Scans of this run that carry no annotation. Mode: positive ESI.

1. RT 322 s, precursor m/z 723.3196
- 339.270;121
- 357.279;1000
- 358.281;265
- 359.289;87
- 375.294;95
- 410.325;225
- 411.333;121
- 415.281;513
- 433.289;83
- 723.311;259

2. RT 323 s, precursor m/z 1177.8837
- 215.180;25
- 339.269;60
- 357.279;1000
- 358.282;259
- 359.283;32
- 375.289;141
- 376.295;34
- 785.593;392
- 786.596;207
- 787.598;56

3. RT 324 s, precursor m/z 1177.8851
- 215.180;23
- 339.269;55
- 357.279;1000
- 358.282;274
- 359.286;34
- 375.290;145
- 376.294;35
- 785.592;313
- 786.598;180
- 787.598;52

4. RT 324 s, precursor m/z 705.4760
- 149.060;59
- 195.140;37
- 201.163;38
- 215.180;49
- 339.269;53
- 355.263;105
- 357.279;1000
- 358.282;233
- 373.272;95
- 375.290;68

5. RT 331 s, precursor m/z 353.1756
- 217.056;636
- 247.099;621
- 289.151;651
- 307.162;606
- 310.244;560
- 313.186;727
- 331.192;1000
- 349.021;530
- 351.207;924
- 351.303;515

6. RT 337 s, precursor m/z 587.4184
- 89.060;37
- 133.085;43
- 177.114;26
- 199.170;1000
- 200.174;113
- 569.389;194
- 570.393;72
- 584.274;40
- 587.420;156

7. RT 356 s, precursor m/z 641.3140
- 89.060;403
- 133.089;251
- 213.187;501
- 561.404;365
- 562.406;235
- 581.299;243
- 639.334;277
- 639.383;211
- 639.425;195
- 641.321;1000

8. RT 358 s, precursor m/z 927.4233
- 89.061;103
- 181.101;130
- 223.155;110
- 627.317;131
- 747.350;150
- 807.380;130
- 867.397;225
- 923.436;116
- 925.437;494
- 927.422;1000

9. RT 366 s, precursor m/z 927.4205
- 177.112;59
- 305.225;132
- 365.246;61
- 846.413;60
- 867.395;256
- 868.399;121
- 923.583;76
- 925.441;174
- 925.575;117
- 927.418;1000

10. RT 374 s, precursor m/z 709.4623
- 707.456;1000
- 709.461;101

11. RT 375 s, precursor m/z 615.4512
- 89.060;49
- 133.086;60
- 177.112;30
- 227.201;1000
- 228.204;144
- 597.421;163
- 598.425;54
- 615.451;174

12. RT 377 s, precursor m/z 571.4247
- 89.060;47
- 133.087;50
- 227.201;1000
- 228.204;151
- 553.396;134
- 554.398;40
- 571.425;80

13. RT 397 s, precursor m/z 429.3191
- 109.099;16
- 137.096;13
- 165.091;232
- 166.094;34
- 324.320;18
- 410.303;15
- 427.271;12
- 427.322;20
- 427.789;16
- 429.318;1000

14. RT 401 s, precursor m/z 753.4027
- 453.300;78
- 513.318;160
- 633.361;178
- 691.412;76
- 693.387;236
- 694.384;129
- 749.465;282
- 750.469;284
- 751.424;253
- 753.402;1000

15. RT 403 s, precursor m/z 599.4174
- 221.139;33
- 227.201;1000
- 228.207;181
- 229.212;32
- 241.190;24
- 255.233;55
- 256.230;24
- 553.396;24
- 596.888;24
- 599.424;201

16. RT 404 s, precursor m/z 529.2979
- 89.062;55
- 133.083;51
- 255.233;171
- 303.102;38
- 457.278;150
- 458.279;46
- 509.410;62
- 526.439;52
- 527.438;42
- 529.298;1000

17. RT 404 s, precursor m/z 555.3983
- 133.084;20
- 227.201;1000
- 228.204;141
- 229.205;23
- 255.232;34
- 553.333;40
- 555.393;76

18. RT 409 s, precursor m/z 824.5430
- 255.232;38
- 256.235;41
- 257.238;27
- 595.332;29
- 820.591;31
- 821.588;15
- 824.542;1000

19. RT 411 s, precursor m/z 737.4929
- 735.487;1000
- 737.493;103

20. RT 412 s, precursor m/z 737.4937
- 735.487;1000
- 737.494;104

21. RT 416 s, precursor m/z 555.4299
- 89.059;21
- 133.086;27
- 255.232;1000
- 256.236;175
- 537.400;135
- 538.404;50
- 555.430;57

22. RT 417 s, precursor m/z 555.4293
- 89.060;41
- 133.086;45
- 177.112;22
- 255.232;1000
- 256.235;141
- 537.400;135
- 538.403;45
- 553.336;23
- 555.432;58

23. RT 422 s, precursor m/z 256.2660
- 89.064;38
- 116.110;28
- 121.884;35
- 130.128;32
- 197.119;27
- 201.994;33
- 214.253;35
- 236.134;27
- 239.161;38
- 256.262;1000

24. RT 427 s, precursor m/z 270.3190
- 79.055;107
- 85.104;138
- 123.115;81
- 156.052;74
- 157.102;117
- 173.080;70
- 209.192;101
- 215.177;60
- 239.198;107
- 270.317;1000

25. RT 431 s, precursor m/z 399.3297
- 85.102;67
- 113.057;72
- 115.074;72
- 163.151;129
- 204.102;67
- 379.312;86
- 381.308;86
- 397.264;127
- 397.336;92
- 399.324;1000

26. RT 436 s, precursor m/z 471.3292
- 123.122;88
- 143.085;85
- 153.125;83
- 361.224;83
- 363.253;85
- 460.302;95
- 468.672;83
- 469.239;140
- 469.325;158
- 471.326;1000

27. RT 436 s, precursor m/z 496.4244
- 89.061;519
- 133.087;159
- 177.110;298
- 259.243;262
- 439.346;174
- 479.391;1000
- 493.306;195
- 494.402;150
- 494.572;239
- 496.421;552

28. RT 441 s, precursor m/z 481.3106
- 80.057;55
- 81.071;65
- 89.060;167
- 133.088;221
- 177.112;91
- 221.139;42
- 283.262;894
- 284.266;249
- 479.341;45
- 481.306;1000

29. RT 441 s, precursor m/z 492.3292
- 89.061;139
- 95.088;81
- 98.983;40
- 255.230;222
- 256.239;105
- 283.263;1000
- 284.264;286
- 435.319;45
- 473.364;58
- 490.396;147

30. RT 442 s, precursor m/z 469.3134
- 89.060;48
- 133.087;22
- 151.147;21
- 243.141;18
- 283.264;322
- 284.263;34
- 397.253;42
- 467.325;23
- 467.374;25
- 469.313;1000

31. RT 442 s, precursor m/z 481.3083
- 87.044;48
- 89.061;186
- 123.114;44
- 133.085;150
- 155.102;34
- 177.112;52
- 239.244;35
- 283.264;607
- 284.264;87
- 481.306;1000

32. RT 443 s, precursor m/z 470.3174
- 83.085;72
- 95.084;72
- 133.087;79
- 138.143;69
- 215.068;65
- 279.229;90
- 283.262;1000
- 284.267;202
- 397.251;137
- 470.311;398

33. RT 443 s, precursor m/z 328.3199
- 95.086;61
- 100.070;56
- 123.111;59
- 133.106;73
- 293.215;70
- 310.315;240
- 311.310;154
- 326.285;57
- 326.382;206
- 328.324;1000

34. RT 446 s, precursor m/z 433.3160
- 98.983;51
- 146.190;26
- 159.078;22
- 255.232;1000
- 256.235;169
- 335.341;42
- 355.279;38
- 420.778;21
- 421.800;21
- 431.364;45

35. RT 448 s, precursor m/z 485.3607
- 107.092;104
- 124.077;98
- 155.097;128
- 283.266;208
- 336.327;211
- 337.324;125
- 464.271;116
- 483.381;110
- 483.414;122
- 485.357;1000

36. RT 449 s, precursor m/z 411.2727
- 97.097;44
- 131.085;42
- 141.022;42
- 178.162;47
- 205.199;48
- 219.171;41
- 231.177;56
- 309.282;47
- 396.342;45
- 411.269;1000

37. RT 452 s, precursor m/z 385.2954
- 95.088;305
- 97.075;102
- 135.117;129
- 283.263;1000
- 284.270;156
- 349.337;102
- 352.663;105
- 369.245;115
- 383.734;115
- 385.291;153

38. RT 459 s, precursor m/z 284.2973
- 78.980;28
- 81.069;25
- 83.086;28
- 87.044;18
- 97.102;31
- 109.101;28
- 121.065;26
- 180.192;27
- 274.261;21
- 284.293;1000

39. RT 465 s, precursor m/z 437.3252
- 98.984;237
- 116.994;38
- 135.114;37
- 149.136;24
- 255.233;43
- 267.181;29
- 427.764;26
- 435.288;40
- 435.392;37
- 437.326;1000

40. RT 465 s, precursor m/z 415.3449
- 85.097;67
- 109.105;83
- 121.104;60
- 133.095;67
- 191.106;109
- 309.280;1000
- 310.286;345
- 397.349;126
- 413.282;67
- 413.342;157

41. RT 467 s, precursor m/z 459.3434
- 165.091;1000
- 205.123;141
- 309.278;225
- 413.342;245
- 414.349;84
- 441.339;315
- 442.340;93
- 443.355;86
- 457.326;64
- 459.346;279

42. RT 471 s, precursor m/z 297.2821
- 83.086;48
- 107.083;37
- 140.141;51
- 147.117;46
- 171.115;83
- 185.114;35
- 238.257;71
- 256.263;1000
- 257.267;190
- 258.235;39

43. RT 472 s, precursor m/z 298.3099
- 107.087;69
- 123.117;67
- 154.158;59
- 210.160;114
- 243.212;51
- 256.265;541
- 257.266;216
- 279.228;82
- 296.288;57
- 298.307;1000

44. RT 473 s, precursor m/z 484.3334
- 111.115;59
- 121.099;76
- 133.087;78
- 311.293;1000
- 312.293;220
- 313.242;61
- 333.327;100
- 405.336;58
- 481.352;109
- 482.374;78

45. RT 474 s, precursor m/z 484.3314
- 80.057;76
- 89.059;144
- 97.104;86
- 133.086;78
- 166.090;61
- 233.174;74
- 267.269;106
- 311.294;1000
- 312.296;283
- 481.378;111

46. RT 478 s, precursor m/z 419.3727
- 84.082;89
- 89.059;712
- 125.134;126
- 133.085;419
- 177.108;89
- 195.123;670
- 313.311;204
- 403.326;112
- 417.333;98
- 419.372;1000

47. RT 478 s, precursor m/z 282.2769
- 81.071;93
- 95.084;115
- 96.081;90
- 98.100;87
- 119.055;87
- 152.143;127
- 155.975;81
- 177.113;81
- 180.143;90
- 282.280;1000

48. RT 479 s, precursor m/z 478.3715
- 98.984;187
- 113.127;94
- 175.129;94
- 205.107;86
- 255.238;104
- 283.263;1000
- 284.268;292
- 311.291;91
- 363.196;107
- 476.385;94

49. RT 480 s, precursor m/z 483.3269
- 115.113;58
- 123.111;50
- 133.073;50
- 150.140;57
- 229.152;98
- 388.677;52
- 480.543;48
- 481.345;88
- 481.372;108
- 483.326;1000

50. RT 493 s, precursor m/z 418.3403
- 137.058;38
- 138.067;118
- 150.067;198
- 175.074;116
- 177.092;1000
- 178.093;77
- 311.296;363
- 312.298;127
- 400.338;62
- 418.344;515

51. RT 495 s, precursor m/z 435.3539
- 85.101;100
- 98.984;1000
- 114.131;80
- 116.994;97
- 283.263;77
- 319.328;82
- 354.679;87
- 360.319;85
- 400.236;80
- 433.390;212

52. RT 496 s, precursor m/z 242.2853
- 81.884;33
- 85.101;130
- 242.287;1000

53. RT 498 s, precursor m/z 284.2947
- 132.095;85
- 135.120;69
- 194.163;102
- 195.123;65
- 209.187;85
- 224.201;69
- 240.057;61
- 265.190;65
- 265.211;87
- 284.298;1000

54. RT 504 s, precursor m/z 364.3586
- 89.063;66
- 99.114;41
- 105.071;39
- 109.100;48
- 130.074;56
- 151.148;64
- 228.900;43
- 250.139;48
- 267.276;77
- 364.358;1000

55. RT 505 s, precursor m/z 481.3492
- 81.069;50
- 85.098;41
- 200.161;41
- 285.138;39
- 285.268;36
- 311.295;35
- 443.311;36
- 479.347;45
- 479.391;69
- 481.353;1000

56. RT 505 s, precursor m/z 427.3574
- 145.128;60
- 151.077;92
- 175.114;101
- 177.125;107
- 189.094;90
- 189.230;68
- 311.286;53
- 409.345;79
- 425.372;49
- 427.361;1000

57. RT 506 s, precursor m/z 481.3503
- 117.089;91
- 145.064;94
- 160.110;146
- 163.149;91
- 180.029;97
- 213.159;91
- 332.314;97
- 339.263;112
- 379.713;97
- 481.354;1000

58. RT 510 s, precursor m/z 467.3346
- 85.105;30
- 133.075;21
- 215.185;24
- 227.198;24
- 231.173;24
- 272.282;22
- 283.180;23
- 390.389;22
- 464.365;22
- 467.334;1000

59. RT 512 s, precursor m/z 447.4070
- 89.061;1000
- 90.062;90
- 113.129;83
- 133.087;426
- 139.076;86
- 151.092;154
- 177.109;155
- 195.124;444
- 445.238;131
- 447.403;897

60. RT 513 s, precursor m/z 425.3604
- 79.055;55
- 87.045;68
- 121.108;40
- 159.113;54
- 166.088;57
- 175.115;40
- 393.348;49
- 406.388;47
- 423.347;47
- 425.359;1000

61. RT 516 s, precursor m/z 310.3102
- 93.068;54
- 95.089;83
- 97.103;46
- 107.052;50
- 110.098;54
- 121.104;56
- 241.262;50
- 270.278;54
- 294.207;50
- 310.311;1000

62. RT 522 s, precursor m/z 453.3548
- 79.055;60
- 87.044;63
- 139.112;72
- 191.083;68
- 199.141;60
- 229.195;75
- 303.231;72
- 392.314;70
- 451.234;68
- 453.354;1000

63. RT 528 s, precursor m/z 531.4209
- 171.138;958
- 172.141;128
- 199.170;347
- 227.201;471
- 228.203;66
- 229.212;35
- 255.233;1000
- 256.237;163
- 528.489;36
- 529.407;37

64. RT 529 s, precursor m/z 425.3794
- 95.087;225
- 119.089;176
- 121.104;185
- 193.158;243
- 217.195;176
- 221.194;145
- 231.206;145
- 232.216;147
- 423.359;185
- 425.381;1000

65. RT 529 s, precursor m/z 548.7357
- 99.083;173
- 115.077;278
- 117.092;1000
- 171.137;428
- 175.133;807
- 204.156;239
- 233.181;150
- 255.226;193
- 256.204;137
- 531.472;144

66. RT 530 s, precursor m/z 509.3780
- 87.047;57
- 89.059;58
- 98.986;55
- 133.083;69
- 134.091;45
- 159.153;55
- 227.201;336
- 311.291;73
- 507.446;63
- 509.383;1000

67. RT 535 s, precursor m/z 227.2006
- 124.073;38
- 167.146;49
- 184.206;65
- 202.872;31
- 211.019;34
- 227.202;1000

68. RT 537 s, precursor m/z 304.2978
- 80.051;129
- 123.079;24
- 130.065;34
- 304.298;1000

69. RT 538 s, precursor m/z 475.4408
- 98.984;1000
- 115.074;56
- 116.992;137
- 143.106;41
- 177.166;53
- 267.178;102
- 431.357;70
- 435.359;268
- 473.323;77
- 473.453;54

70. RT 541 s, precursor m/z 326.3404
- 83.088;73
- 125.079;92
- 157.099;70
- 256.259;68
- 265.198;76
- 282.277;68
- 308.335;105
- 309.327;89
- 324.323;184
- 326.345;1000

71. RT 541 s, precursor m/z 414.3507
- 123.080;142
- 151.038;108
- 151.076;1000
- 152.080;127
- 177.091;133
- 191.106;117
- 205.123;108
- 263.270;108
- 371.254;114
- 414.350;802

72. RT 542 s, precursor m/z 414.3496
- 149.131;80
- 150.069;188
- 151.047;72
- 151.075;497
- 177.093;81
- 191.103;73
- 205.126;72
- 395.366;99
- 412.372;91
- 414.351;1000

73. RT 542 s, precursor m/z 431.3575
- 98.984;1000
- 115.075;42
- 116.993;57
- 149.132;36
- 167.071;50
- 267.175;53
- 429.286;87
- 429.340;47
- 429.371;63
- 431.354;212

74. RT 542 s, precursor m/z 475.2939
- 98.984;1000
- 251.054;70
- 267.173;175
- 311.291;76
- 363.184;83
- 435.361;179
- 436.359;68
- 472.327;119
- 473.302;59
- 475.294;88

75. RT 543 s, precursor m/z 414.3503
- 109.101;47
- 151.075;456
- 152.083;81
- 177.090;55
- 191.107;91
- 283.263;40
- 395.370;50
- 412.338;40
- 412.370;104
- 414.348;1000

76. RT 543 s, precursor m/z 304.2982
- 80.050;118
- 111.112;14
- 121.107;17
- 212.235;12
- 304.300;1000

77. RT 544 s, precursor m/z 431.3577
- 98.985;1000
- 145.098;46
- 147.083;45
- 165.057;48
- 165.089;66
- 167.069;102
- 193.088;78
- 429.286;69
- 429.371;65
- 431.355;237

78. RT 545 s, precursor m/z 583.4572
- 117.091;111
- 175.128;85
- 199.146;89
- 199.169;79
- 233.168;91
- 562.503;115
- 563.491;95
- 580.385;83
- 581.444;231
- 583.456;1000

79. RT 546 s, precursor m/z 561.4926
- 227.203;63
- 281.295;134
- 282.279;803
- 283.281;80
- 299.308;130
- 309.326;112
- 310.311;1000
- 311.313;87
- 327.340;90
- 559.469;142

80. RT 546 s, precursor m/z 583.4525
- 95.087;115
- 109.102;117
- 117.091;148
- 175.134;121
- 216.150;92
- 297.261;99
- 408.254;97
- 433.409;128
- 581.457;166
- 583.453;1000

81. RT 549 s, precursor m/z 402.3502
- 123.042;52
- 136.050;178
- 137.059;335
- 138.068;112
- 150.066;129
- 177.088;273
- 178.094;85
- 344.336;45
- 400.385;48
- 402.348;1000

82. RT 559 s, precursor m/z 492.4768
- 98.986;1000
- 207.139;280
- 212.139;336
- 212.203;533
- 236.241;907
- 264.268;729
- 282.279;458
- 435.364;645
- 477.383;458
- 492.483;766

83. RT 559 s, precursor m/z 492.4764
- 98.983;396
- 224.231;247
- 236.239;1000
- 237.242;448
- 264.268;621
- 265.262;201
- 405.371;213
- 462.475;241
- 474.461;236
- 492.472;782

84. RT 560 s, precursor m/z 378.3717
- 86.094;59
- 89.064;46
- 127.137;50
- 190.167;50
- 234.158;48
- 247.134;59
- 258.197;44
- 376.316;92
- 376.362;56
- 378.372;1000

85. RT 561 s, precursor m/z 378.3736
- 89.056;49
- 121.098;105
- 155.917;34
- 167.108;71
- 173.133;49
- 335.277;44
- 339.273;38
- 363.712;61
- 378.372;1000

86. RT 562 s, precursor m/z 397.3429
- 157.097;190
- 162.068;259
- 187.108;190
- 187.149;224
- 213.166;250
- 229.232;190
- 253.234;181
- 285.308;181
- 395.244;215
- 397.340;1000

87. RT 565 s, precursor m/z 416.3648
- 122.074;30
- 123.080;24
- 150.067;108
- 151.076;702
- 152.080;116
- 177.090;91
- 191.107;115
- 205.123;36
- 206.124;23
- 416.365;1000

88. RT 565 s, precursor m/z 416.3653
- 123.081;41
- 150.067;121
- 151.076;638
- 152.080;89
- 163.078;21
- 177.091;61
- 191.107;154
- 192.112;25
- 205.123;48
- 416.365;1000

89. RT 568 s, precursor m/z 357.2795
- 81.070;96
- 110.104;87
- 135.117;92
- 147.117;84
- 159.116;114
- 215.178;89
- 247.170;104
- 249.184;84
- 339.277;78
- 357.276;1000

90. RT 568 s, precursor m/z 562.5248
- 107.087;102
- 264.268;1000
- 265.274;295
- 282.282;447
- 310.310;212
- 544.510;525
- 545.512;329
- 546.526;126
- 559.382;132
- 560.379;107

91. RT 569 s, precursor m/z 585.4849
- 107.086;101
- 123.087;98
- 162.143;93
- 189.165;93
- 204.116;93
- 301.222;98
- 315.154;176
- 359.303;153
- 527.377;95
- 585.487;1000

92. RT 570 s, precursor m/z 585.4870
- 97.098;109
- 119.086;248
- 159.108;121
- 161.130;121
- 214.808;112
- 221.957;112
- 255.237;118
- 276.219;109
- 583.477;245
- 585.480;1000

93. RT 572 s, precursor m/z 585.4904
- 165.086;83
- 165.127;92
- 172.152;83
- 285.221;111
- 321.274;96
- 567.485;116
- 582.478;86
- 583.337;92
- 583.469;92
- 585.482;1000

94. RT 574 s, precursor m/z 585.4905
- 119.084;171
- 121.100;141
- 133.100;136
- 217.191;179
- 265.253;155
- 282.280;139
- 283.263;234
- 583.461;234
- 583.550;188
- 585.493;1000

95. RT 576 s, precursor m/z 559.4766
- 95.087;133
- 123.120;115
- 137.129;101
- 279.231;117
- 515.317;115
- 525.468;109
- 541.458;135
- 543.474;202
- 557.469;242
- 559.475;1000

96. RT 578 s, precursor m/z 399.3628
- 97.068;241
- 109.064;77
- 123.080;50
- 135.118;52
- 149.136;58
- 152.152;67
- 177.132;56
- 213.161;63
- 219.176;63
- 399.365;1000

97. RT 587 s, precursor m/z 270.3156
- 99.121;76
- 151.149;49
- 270.314;1000

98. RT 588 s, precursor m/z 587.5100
- 95.084;115
- 108.093;79
- 109.104;77
- 334.246;70
- 343.273;182
- 431.387;79
- 471.374;72
- 524.436;82
- 585.492;137
- 587.510;1000

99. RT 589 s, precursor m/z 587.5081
- 97.101;68
- 133.106;98
- 175.112;81
- 301.261;100
- 402.387;71
- 523.441;69
- 569.491;144
- 570.503;98
- 585.492;69
- 587.503;1000

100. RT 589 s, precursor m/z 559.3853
- 124.087;189
- 233.164;163
- 255.236;184
- 285.299;168
- 515.325;199
- 543.440;189
- 557.406;224
- 557.435;230
- 557.490;214
- 559.384;1000

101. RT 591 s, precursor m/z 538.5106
- 87.042;174
- 252.267;202
- 264.267;1000
- 265.272;431
- 282.279;550
- 283.284;245
- 299.312;131
- 502.500;128
- 520.507;927
- 521.516;364

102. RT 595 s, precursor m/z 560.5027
- 123.127;154
- 124.093;103
- 252.272;132
- 264.270;310
- 281.247;110
- 282.275;135
- 525.463;141
- 539.540;116
- 557.477;129
- 560.500;1000

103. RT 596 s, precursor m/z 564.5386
- 109.101;166
- 252.266;132
- 264.269;1000
- 265.272;189
- 282.281;282
- 516.314;132
- 546.526;656
- 547.527;158
- 561.321;400
- 562.334;490

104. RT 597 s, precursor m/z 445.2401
- 135.078;63
- 209.058;87
- 298.333;57
- 336.357;76
- 359.018;63
- 400.233;139
- 442.347;101
- 442.433;87
- 443.326;407
- 445.243;1000

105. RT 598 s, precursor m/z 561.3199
- 264.271;922
- 265.270;126
- 282.278;168
- 310.311;118
- 515.317;124
- 516.328;126
- 546.529;318
- 559.383;1000
- 559.529;179
- 561.327;861

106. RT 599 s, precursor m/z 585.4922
- 123.118;135
- 257.183;135
- 270.237;125
- 358.324;125
- 372.225;122
- 385.344;141
- 505.454;135
- 567.481;147
- 583.489;215
- 585.487;1000

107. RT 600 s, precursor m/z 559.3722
- 124.084;517
- 125.086;325
- 177.171;317
- 189.160;333
- 203.128;333
- 515.325;500
- 556.393;367
- 557.368;350
- 557.449;1000
- 557.572;367

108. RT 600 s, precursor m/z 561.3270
- 124.080;63
- 183.071;65
- 251.258;76
- 263.218;65
- 263.286;82
- 310.318;59
- 546.524;152
- 559.382;1000
- 559.467;103
- 561.327;599

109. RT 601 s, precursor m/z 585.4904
- 119.084;733
- 281.242;1000
- 283.261;911
- 311.228;756
- 401.338;889
- 522.443;933
- 540.461;867
- 551.472;733
- 582.538;867
- 583.407;889

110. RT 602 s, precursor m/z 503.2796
- 117.093;82
- 176.138;73
- 235.198;69
- 341.196;84
- 442.292;67
- 457.272;138
- 458.284;78
- 500.352;62
- 501.380;104
- 503.278;1000

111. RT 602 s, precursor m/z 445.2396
- 196.068;39
- 211.214;71
- 271.147;49
- 399.247;248
- 400.228;44
- 424.405;44
- 425.362;44
- 443.343;140
- 443.413;42
- 445.241;1000

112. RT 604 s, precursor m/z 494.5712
- 87.045;82
- 98.982;63
- 254.894;73
- 256.274;82
- 283.186;63
- 435.274;100
- 435.360;115
- 475.417;66
- 489.811;66
- 494.568;1000

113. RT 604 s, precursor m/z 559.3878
- 84.092;83
- 87.043;81
- 121.104;64
- 124.091;97
- 203.181;64
- 515.314;100
- 539.859;64
- 556.371;165
- 557.448;140
- 559.384;1000

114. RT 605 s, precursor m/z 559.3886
- 129.073;99
- 247.237;106
- 263.231;113
- 311.187;95
- 344.143;95
- 371.335;102
- 457.289;116
- 557.386;313
- 557.455;137
- 559.383;1000

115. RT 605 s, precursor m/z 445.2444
- 130.063;71
- 139.074;87
- 204.112;63
- 272.238;74
- 333.245;68
- 393.345;58
- 443.301;295
- 443.334;245
- 443.439;79
- 445.241;1000

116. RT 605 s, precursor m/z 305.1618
- 303.137;55
- 305.159;1000

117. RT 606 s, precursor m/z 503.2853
- 283.165;79
- 324.291;62
- 335.223;56
- 343.177;58
- 394.306;60
- 457.271;187
- 482.004;58
- 501.326;195
- 501.469;67
- 503.280;1000

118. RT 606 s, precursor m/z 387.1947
- 89.058;79
- 341.059;42
- 341.201;118
- 343.266;47
- 385.256;321
- 387.195;1000

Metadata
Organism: Homo sapiens
Instrument: maXis
Preparation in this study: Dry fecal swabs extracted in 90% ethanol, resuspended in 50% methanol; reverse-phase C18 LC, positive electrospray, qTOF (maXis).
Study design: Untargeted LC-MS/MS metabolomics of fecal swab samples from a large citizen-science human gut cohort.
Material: feces
Clinical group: unhealthy (not otherwise specified)
Extract: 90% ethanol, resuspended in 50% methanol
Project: AmericanGut3K dataset
Repository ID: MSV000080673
